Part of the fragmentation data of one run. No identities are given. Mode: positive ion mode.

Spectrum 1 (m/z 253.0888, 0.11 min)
strong (>30%): 59.063 116.968 195.036
medium (5-30%): 134.978 253.090

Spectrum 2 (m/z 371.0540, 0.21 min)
strong (>30%): 59.059 116.962 195.025 268.249
medium (5-30%): 129.047 232.971 292.852 292.990 310.988 328.992
weak (<5%): 310.883

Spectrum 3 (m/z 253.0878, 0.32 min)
strong (>30%): 59.059 116.962 195.026
medium (5-30%): 134.972

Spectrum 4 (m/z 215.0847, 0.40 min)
strong (>30%): 114.893 116.891
medium (5-30%): 111.089 113.950 154.977
weak (<5%): 67.054 131.956

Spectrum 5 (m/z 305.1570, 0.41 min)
strong (>30%): 114.896 140.938 207.012 222.946 222.988
medium (5-30%): 113.059 114.062 120.979 124.921 136.937 138.936
weak (<5%): 112.896

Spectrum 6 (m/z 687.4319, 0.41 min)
strong (>30%): 136.938 234.916 236.916 268.832 292.874 294.877 310.847 312.855 316.918 332.901 490.818 490.837 588.796 589.790

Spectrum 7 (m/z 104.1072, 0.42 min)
strong (>30%): 58.068 60.084 104.109
medium (5-30%): 59.075

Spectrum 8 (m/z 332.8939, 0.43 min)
strong (>30%): 136.941 234.917
medium (5-30%): 332.895

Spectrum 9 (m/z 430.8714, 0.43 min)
strong (>30%): 136.940 234.918 332.895
medium (5-30%): 430.872

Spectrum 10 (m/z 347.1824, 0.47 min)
strong (>30%): 120.966 287.076 347.182
medium (5-30%): 166.950

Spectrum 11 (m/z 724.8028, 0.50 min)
strong (>30%): 270.940 401.032 498.911 566.973 664.992 665.100
medium (5-30%): 270.960 400.960 438.973 498.987 498.999 499.031 517.001 664.956

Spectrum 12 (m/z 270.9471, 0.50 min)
strong (>30%): 270.946
medium (5-30%): 112.897 114.891 211.178 235.059

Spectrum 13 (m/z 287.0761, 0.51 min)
strong (>30%): 287.076
medium (5-30%): 125.021 136.938 157.063 227.144 252.202 270.221
weak (<5%): 69.037 127.073 147.110 227.134

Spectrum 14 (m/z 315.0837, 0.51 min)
strong (>30%): 254.973 315.085
medium (5-30%): 89.020 232.990
weak (<5%): 194.960

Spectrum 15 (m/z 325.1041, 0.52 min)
strong (>30%): 98.921 325.107
medium (5-30%): 208.166
weak (<5%): 96.920 98.978 166.957 195.006 225.197 243.201

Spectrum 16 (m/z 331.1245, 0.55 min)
strong (>30%): 104.993 271.102 331.125
medium (5-30%): 175.117 252.992 270.946
weak (<5%): 289.117 296.234

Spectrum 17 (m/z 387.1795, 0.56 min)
strong (>30%): 105.071 387.176
medium (5-30%): 85.030 121.063 138.941 160.902 327.027 327.079
weak (<5%): 77.042 161.016 267.120 305.152

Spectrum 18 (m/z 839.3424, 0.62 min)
strong (>30%): 453.167
medium (5-30%): 425.136 839.343

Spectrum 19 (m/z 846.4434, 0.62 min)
strong (>30%): 415.210 432.237
medium (5-30%): 119.085 281.138 846.440

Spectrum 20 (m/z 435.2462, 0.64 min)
strong (>30%): 418.219
medium (5-30%): 119.086 120.089 121.093 135.080 136.084 282.140 435.246
weak (<5%): 137.086 283.145

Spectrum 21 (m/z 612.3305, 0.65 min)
strong (>30%): 198.128 612.331
medium (5-30%): 91.054 453.173 552.143

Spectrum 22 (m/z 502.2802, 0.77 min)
strong (>30%): 88.077 415.211 502.280
medium (5-30%): 119.086
weak (<5%): 135.080 281.138

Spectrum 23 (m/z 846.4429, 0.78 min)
strong (>30%): 415.211 432.238
medium (5-30%): 119.086 281.138 846.441

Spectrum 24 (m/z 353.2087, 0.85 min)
strong (>30%): 232.981 292.999 353.208
medium (5-30%): 59.062 161.130 221.118 250.990 277.172 293.016
weak (<5%): 116.965 146.870 195.043 261.231 277.191

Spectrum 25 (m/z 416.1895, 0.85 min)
strong (>30%): 119.086 120.089
medium (5-30%): 135.080 136.084
weak (<5%): 282.142

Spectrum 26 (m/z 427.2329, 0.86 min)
strong (>30%): 59.062 427.235
weak (<5%): 232.997 418.798

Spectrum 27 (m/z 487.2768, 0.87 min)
strong (>30%): 487.280
medium (5-30%): 59.063 427.012
weak (<5%): 73.077 89.080 100.111 232.987 339.036

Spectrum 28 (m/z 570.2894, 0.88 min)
strong (>30%): 385.274 570.284
medium (5-30%): 277.181 371.215 371.227

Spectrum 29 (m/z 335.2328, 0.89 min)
strong (>30%): 59.062
weak (<5%): 233.986

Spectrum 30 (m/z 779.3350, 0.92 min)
strong (>30%): 365.135 437.192
medium (5-30%): 779.340

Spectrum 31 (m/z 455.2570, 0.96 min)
strong (>30%): 455.252
medium (5-30%): 59.063 282.276 283.284
weak (<5%): 149.023 240.152 309.189 350.311 395.162 397.320 420.246 420.346 438.340

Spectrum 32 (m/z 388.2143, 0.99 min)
strong (>30%): 353.267 388.214
medium (5-30%): 100.111 129.053 163.074 243.206 259.192 261.221 279.238 315.125 371.188 371.216 371.278 371.313

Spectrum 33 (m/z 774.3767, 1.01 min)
strong (>30%): 415.212 432.240
medium (5-30%): 119.086 163.077 281.137 343.154 360.182
weak (<5%): 397.207 774.380

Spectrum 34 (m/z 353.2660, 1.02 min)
strong (>30%): 148.891 161.097 203.106 221.119 232.983 277.180 293.006 294.206 353.266
medium (5-30%): 146.874 250.989 311.011 336.222 336.269

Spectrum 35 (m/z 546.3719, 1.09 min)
strong (>30%): 546.371
medium (5-30%): 89.061 133.088 177.113 195.045 208.000 291.230 339.284 361.270 366.155 426.166 474.796 529.367 537.863

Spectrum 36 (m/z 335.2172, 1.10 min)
strong (>30%): 59.064 335.216
medium (5-30%): 216.947 232.983 318.253
weak (<5%): 59.074 149.023

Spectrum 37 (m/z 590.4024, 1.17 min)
strong (>30%): 531.248 590.401
medium (5-30%): 146.981 313.271 385.273 396.302 407.254 470.285 581.892
weak (<5%): 133.087 573.312

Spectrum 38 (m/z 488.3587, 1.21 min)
strong (>30%): 359.204 471.331 488.355
medium (5-30%): 121.067 133.087 165.094 277.223
weak (<5%): 89.061 177.113 233.194

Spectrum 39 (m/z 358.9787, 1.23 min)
strong (>30%): 358.980
medium (5-30%): 88.022 116.053 207.101 211.961 239.971 342.094
weak (<5%): 72.082 133.065 208.101 229.972 256.961 298.957 341.088

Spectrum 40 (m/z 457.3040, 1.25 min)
strong (>30%): 59.062 457.305
medium (5-30%): 161.131 314.988 337.202 399.255 399.330
weak (<5%): 232.987 298.950 353.067 396.988 397.010 398.203 440.315

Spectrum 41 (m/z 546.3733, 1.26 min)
strong (>30%): 184.072 185.076 441.237 459.245 537.861
medium (5-30%): 124.998 133.085 186.078 208.000 339.291 343.191 487.235 528.318 528.353

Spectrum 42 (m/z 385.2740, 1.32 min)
strong (>30%): 385.273
medium (5-30%): 59.063 149.133 282.278 289.933 367.258
weak (<5%): 93.068 95.089 368.377

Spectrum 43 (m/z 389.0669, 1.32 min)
strong (>30%): 116.968 195.036
medium (5-30%): 371.055 389.063
weak (<5%): 134.977

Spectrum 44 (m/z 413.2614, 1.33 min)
strong (>30%): 293.003 413.266
medium (5-30%): 232.983 311.016 353.056 396.263
weak (<5%): 100.113 148.887 233.987 250.993 293.031 293.168 293.999 353.029

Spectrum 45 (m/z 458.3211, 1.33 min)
strong (>30%): 449.808 458.323
medium (5-30%): 59.063 89.056 121.067 133.086 165.090 177.115 256.964 291.228 320.232 386.741 400.332 449.826

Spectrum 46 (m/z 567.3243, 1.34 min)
strong (>30%): 195.035 567.323
medium (5-30%): 116.966 507.246 508.251

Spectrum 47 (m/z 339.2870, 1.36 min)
strong (>30%): 339.287
medium (5-30%): 98.976 158.996 216.947 219.014 256.961 279.085
weak (<5%): 69.069 114.960 135.115 159.037 196.921 219.052 322.257

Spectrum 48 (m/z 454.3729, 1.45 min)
strong (>30%): 283.175 437.345 454.375
medium (5-30%): 89.062 133.085 243.226 393.239
weak (<5%): 104.106 149.021 159.102 177.117 239.148 337.290

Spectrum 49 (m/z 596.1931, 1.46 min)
strong (>30%): 523.105 579.166 596.192
medium (5-30%): 117.010 359.085 415.143 493.091
weak (<5%): 467.037

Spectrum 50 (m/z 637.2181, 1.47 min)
strong (>30%): 637.218
medium (5-30%): 59.063 620.444
weak (<5%): 133.088 134.090 192.129 195.037 292.229 328.084 349.160 401.223 494.293 517.341 635.235

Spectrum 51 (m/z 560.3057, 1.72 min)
strong (>30%): 439.191 543.388 560.310
medium (5-30%): 305.249 403.231 457.203 500.245 501.239
weak (<5%): 133.086 162.956 165.092 177.113 261.224 339.297

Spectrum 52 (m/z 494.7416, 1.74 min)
strong (>30%): 184.075 229.000 300.289 339.289 419.280 431.187 432.184 462.283 462.299
medium (5-30%): 104.108 116.971 125.000 210.969 473.269

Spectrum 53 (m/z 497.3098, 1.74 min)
strong (>30%): 184.074 185.076 479.332
medium (5-30%): 104.108 105.111 125.000 314.277
weak (<5%): 86.098

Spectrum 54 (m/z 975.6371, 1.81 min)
strong (>30%): 496.338 975.639
medium (5-30%): 522.355

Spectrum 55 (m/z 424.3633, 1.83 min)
strong (>30%): 239.148 407.335
medium (5-30%): 89.060 133.086 177.111

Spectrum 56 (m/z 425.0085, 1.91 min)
strong (>30%): 239.148 407.337 408.349
medium (5-30%): 89.059 133.081 133.090 177.113 221.150 240.156 366.269
weak (<5%): 239.173

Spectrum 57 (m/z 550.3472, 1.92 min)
strong (>30%): 184.074 550.351
medium (5-30%): 399.186 533.253
weak (<5%): 86.098 119.088 207.068 237.160 283.098 399.167 533.279 533.302

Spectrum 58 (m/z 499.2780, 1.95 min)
strong (>30%): 457.202 499.282
medium (5-30%): 62.061 136.934 339.298 346.971 357.980 373.982 475.211
weak (<5%): 290.935 379.217

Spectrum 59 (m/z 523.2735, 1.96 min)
strong (>30%): 184.073 505.346
medium (5-30%): 104.107 105.110 124.999 185.076 340.293

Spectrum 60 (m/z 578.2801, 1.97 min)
strong (>30%): 457.203 518.254
medium (5-30%): 475.216 578.277

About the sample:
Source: Mus musculus
Method: QTOF positive mode
Genotype: db/+ heterozygote
Strain: BKS (C57BLKS/J)
Treatment: high-fat diet (54% kcal lard)
Material: sciatic nerve
Time: 36 weeks of age
Title: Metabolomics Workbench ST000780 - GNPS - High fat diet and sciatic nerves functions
